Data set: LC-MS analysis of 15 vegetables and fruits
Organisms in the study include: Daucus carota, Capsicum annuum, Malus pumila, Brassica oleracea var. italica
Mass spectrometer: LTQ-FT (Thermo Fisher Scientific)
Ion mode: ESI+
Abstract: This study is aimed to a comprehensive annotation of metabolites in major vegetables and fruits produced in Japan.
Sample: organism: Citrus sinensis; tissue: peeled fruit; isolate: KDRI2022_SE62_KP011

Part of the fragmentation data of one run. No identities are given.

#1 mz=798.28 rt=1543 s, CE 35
255.14 | 100
611.39 | 90
780.97 | 82
456.87 | 56
604.11 | 50
353.24 | 46
738.03 | 45
546.43 | 41
617.88 | 40
666.24 | 37
700.05 | 29
358.88 | 19

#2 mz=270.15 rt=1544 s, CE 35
253.02 | 100
252.06 | 53
154.89 | 17
224.12 | 8
242.20 | 7
222.23 | 6
260.88 | 6
126.98 | 6
228.20 | 5
229.05 | 4
226.08 | 4
125.93 | 4
233.96 | 4
154.01 | 4
209.93 | 4
188.59 | 3
138.00 | 3
239.39 | 3
195.12 | 3
225.12 | 3
208.08 | 3
116.12 | 3
240.13 | 2
192.01 | 2
263.59 | 2
160.02 | 2

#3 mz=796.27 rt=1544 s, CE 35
438.04 | 100
778.26 | 83
314.19 | 70
768.26 | 65
760.78 | 63
273.12 | 49
590.11 | 48
487.49 | 42
308.01 | 33
632.57 | 31
432.85 | 29
610.54 | 29
364.91 | 26
589.26 | 21
586.13 | 17
245.08 | 17
714.77 | 16

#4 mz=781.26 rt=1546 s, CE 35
559.21 | 100
764.56 | 95
695.23 | 71
763.27 | 68
582.77 | 67
736.87 | 67
446.45 | 67
517.23 | 57
696.69 | 52
359.19 | 52
762.38 | 49
634.14 | 43
718.19 | 41
721.09 | 39
649.55 | 38
543.19 | 37
630.61 | 36
746.34 | 34
752.46 | 28
269.03 | 20
675.24 | 15
458.61 | 13

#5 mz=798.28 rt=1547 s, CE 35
635.99 | 100
780.27 | 86
386.65 | 67
540.73 | 66
755.62 | 43
624.72 | 35
761.94 | 24
480.11 | 23
569.55 | 20
668.31 | 18
762.82 | 13
599.20 | 10
440.20 | 10

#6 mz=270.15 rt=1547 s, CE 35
252.97 | 100
251.95 | 49
242.13 | 15
224.22 | 9
155.01 | 8
208.03 | 6
226.11 | 5
228.86 | 5
261.18 | 5
198.07 | 5
234.01 | 4
179.79 | 4
212.05 | 4
228.17 | 4
115.93 | 4
209.98 | 4
223.55 | 3
263.89 | 3
173.12 | 3
136.95 | 3
183.07 | 3
192.06 | 3
135.85 | 3
153.92 | 3
126.90 | 3
225.08 | 3
211.01 | 2
227.28 | 2

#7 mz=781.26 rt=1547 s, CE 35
363.36 | 100
455.65 | 62
689.19 | 59
608.31 | 47
620.16 | 43
704.36 | 39
667.22 | 38
263.23 | 37
408.29 | 35
601.16 | 34
764.18 | 33
649.44 | 28
738.32 | 16

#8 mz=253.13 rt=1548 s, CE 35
235.03 | 100
162.85 | 58
126.87 | 32
144.95 | 25
217.03 | 20
246.41 | 18
225.12 | 15
207.11 | 14
199.02 | 11
135.88 | 10
150.98 | 9
197.09 | 8
108.81 | 7
179.02 | 6
211.01 | 6
223.09 | 6
193.01 | 5
204.94 | 5
244.07 | 5
236.01 | 5
168.97 | 5
84.75 | 4
165.03 | 4
152.96 | 4
72.78 | 4
240.59 | 3
80.93 | 3
156.95 | 3

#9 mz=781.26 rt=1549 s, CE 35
613.48 | 100
763.13 | 64
589.43 | 27
438.25 | 25
675.35 | 24
381.55 | 23
282.42 | 23
726.40 | 22
690.20 | 20
695.20 | 20
324.98 | 19
651.63 | 18
471.40 | 18
648.73 | 17
474.15 | 17
696.02 | 16
577.18 | 13
359.49 | 12
649.56 | 12
684.57 | 9
498.90 | 9
632.62 | 9
520.42 | 7
436.01 | 6
618.45 | 4

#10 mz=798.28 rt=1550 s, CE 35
475.12 | 100
345.45 | 96
275.12 | 53
452.03 | 51
346.08 | 46
572.82 | 38
487.55 | 34
711.47 | 33
753.89 | 29
544.75 | 28
304.15 | 28
667.29 | 27
378.90 | 26
473.59 | 25
626.91 | 25
594.02 | 22
601.70 | 22
780.75 | 20
666.30 | 20
545.88 | 12
779.93 | 11
617.85 | 11
559.17 | 10
636.59 | 9
760.06 | 6

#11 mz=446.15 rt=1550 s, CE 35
151.90 | 100
134.93 | 8
428.17 | 3

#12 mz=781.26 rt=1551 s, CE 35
457.28 | 100
421.39 | 95
649.41 | 92
389.93 | 78
564.39 | 69
559.13 | 36
746.53 | 35
500.31 | 34
672.49 | 21
588.41 | 20
650.29 | 19
620.40 | 17
450.25 | 15

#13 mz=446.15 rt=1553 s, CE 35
151.95 | 100
134.94 | 6

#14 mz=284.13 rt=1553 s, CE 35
266.88 | 100
266.25 | 33
152.03 | 23
104.91 | 20
265.27 | 5
180.09 | 5
162.86 | 4
86.89 | 3

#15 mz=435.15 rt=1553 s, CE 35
273.05 | 100
381.17 | 66
254.99 | 49
302.13 | 47
399.21 | 37
297.07 | 35
295.07 | 32
363.24 | 30
283.05 | 27
417.25 | 26
303.12 | 25
193.01 | 24
317.15 | 23
313.14 | 22
279.02 | 22
345.17 | 19
270.94 | 18
150.84 | 14
237.11 | 14
315.00 | 13
321.11 | 13
260.89 | 12
289.10 | 11
389.26 | 11
416.32 | 10
344.11 | 9
231.08 | 9
217.02 | 9

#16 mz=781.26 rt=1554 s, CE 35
648.98 | 100
620.19 | 84
635.17 | 58
350.02 | 55
771.12 | 54
764.26 | 54
709.38 | 36
283.93 | 36
689.57 | 32
518.15 | 30
489.38 | 26
652.28 | 22
662.29 | 22
649.99 | 20
621.70 | 16
328.01 | 15
509.89 | 12
297.36 | 11

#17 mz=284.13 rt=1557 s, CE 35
266.74 | 100
104.82 | 14
151.94 | 7
265.31 | 5
265.94 | 5
180.08 | 3
86.85 | 3
162.99 | 2

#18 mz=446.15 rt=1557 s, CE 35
151.96 | 100
134.87 | 9

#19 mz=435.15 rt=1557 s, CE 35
273.02 | 100
381.16 | 49
255.09 | 39
417.21 | 31
363.08 | 28
193.04 | 24
302.21 | 24
279.10 | 21
289.18 | 20
295.18 | 17
416.29 | 17
398.95 | 17
237.03 | 16
283.10 | 13
345.08 | 11
313.15 | 10
321.09 | 9
297.21 | 9
388.87 | 9
260.99 | 8
319.22 | 7
315.11 | 7
300.97 | 7
169.08 | 7
296.60 | 7
150.95 | 6
277.08 | 6
391.23 | 6

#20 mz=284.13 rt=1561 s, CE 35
266.87 | 100
266.23 | 40
104.82 | 25
265.14 | 10
151.94 | 6
86.78 | 4
162.87 | 3
180.02 | 3

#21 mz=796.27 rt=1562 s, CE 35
760.44 | 100
597.88 | 92
700.48 | 70
521.36 | 65
580.31 | 64
365.19 | 61
662.53 | 59
461.15 | 46
581.29 | 40
436.26 | 34
383.18 | 32
564.35 | 30
584.51 | 28
626.03 | 25
563.47 | 24
236.96 | 24
778.48 | 22
777.29 | 19
533.56 | 16
593.29 | 12
634.37 | 12
292.41 | 11

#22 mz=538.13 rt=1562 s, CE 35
334.05 | 100
409.06 | 76
520.18 | 15
306.11 | 13
230.97 | 6
317.13 | 4
463.19 | 2

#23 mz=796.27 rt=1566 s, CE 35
634.38 | 100
714.94 | 71
413.42 | 48
575.05 | 45
705.63 | 39
604.04 | 38
761.14 | 38
777.84 | 34
252.98 | 30
455.02 | 29
778.60 | 27
454.17 | 25
403.09 | 24
580.37 | 21
562.43 | 21
439.17 | 19
722.24 | 19
540.57 | 16
598.58 | 16
663.66 | 14
276.29 | 14
581.77 | 14
471.16 | 14
615.47 | 14
532.05 | 13
266.08 | 12
478.05 | 11
760.22 | 10

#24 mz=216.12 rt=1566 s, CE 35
198.06 | 100
125.93 | 27

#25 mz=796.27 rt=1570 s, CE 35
663.13 | 100
759.91 | 41
633.34 | 39
693.73 | 35
405.86 | 28
647.24 | 25
629.05 | 25
496.87 | 17
682.43 | 17
343.76 | 15
397.00 | 13
552.05 | 9
405.11 | 7
570.70 | 5

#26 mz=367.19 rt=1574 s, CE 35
322.18 | 100
205.08 | 18
160.04 | 6

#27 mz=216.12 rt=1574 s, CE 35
198.03 | 100
125.94 | 28

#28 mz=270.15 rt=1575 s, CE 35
252.98 | 100
252.03 | 90
225.90 | 36
166.00 | 29
242.10 | 20
224.14 | 18
137.99 | 17
260.77 | 16
207.87 | 16
183.96 | 14
182.41 | 13
228.09 | 11
239.86 | 10
234.07 | 10
158.10 | 8
228.99 | 8
125.97 | 8
210.12 | 7
155.00 | 7
183.26 | 6
197.76 | 6
192.10 | 6
159.97 | 6
237.48 | 5
215.00 | 5
222.01 | 5
150.02 | 5
179.92 | 4

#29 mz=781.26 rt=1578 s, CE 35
648.49 | 100
668.23 | 99
570.14 | 38
517.37 | 31
564.29 | 30
721.34 | 29
458.29 | 29
630.77 | 20
529.29 | 18
403.07 | 16
367.53 | 15
762.71 | 15
683.30 | 13
583.11 | 12
714.95 | 12
621.08 | 11
745.30 | 9
286.78 | 8
692.05 | 5
300.23 | 4

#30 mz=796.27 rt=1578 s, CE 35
409.43 | 100
783.74 | 94
755.14 | 76
646.57 | 70
638.50 | 54
556.23 | 53
763.92 | 53
527.30 | 44
651.09 | 34
780.19 | 34
779.46 | 33
425.24 | 32
629.18 | 27
706.34 | 26
723.02 | 25
570.62 | 23
577.91 | 23
738.20 | 22
666.30 | 21
603.61 | 20
624.34 | 20
534.05 | 18
669.37 | 15
710.14 | 13
754.24 | 13
611.29 | 11
542.33 | 9
557.23 | 9
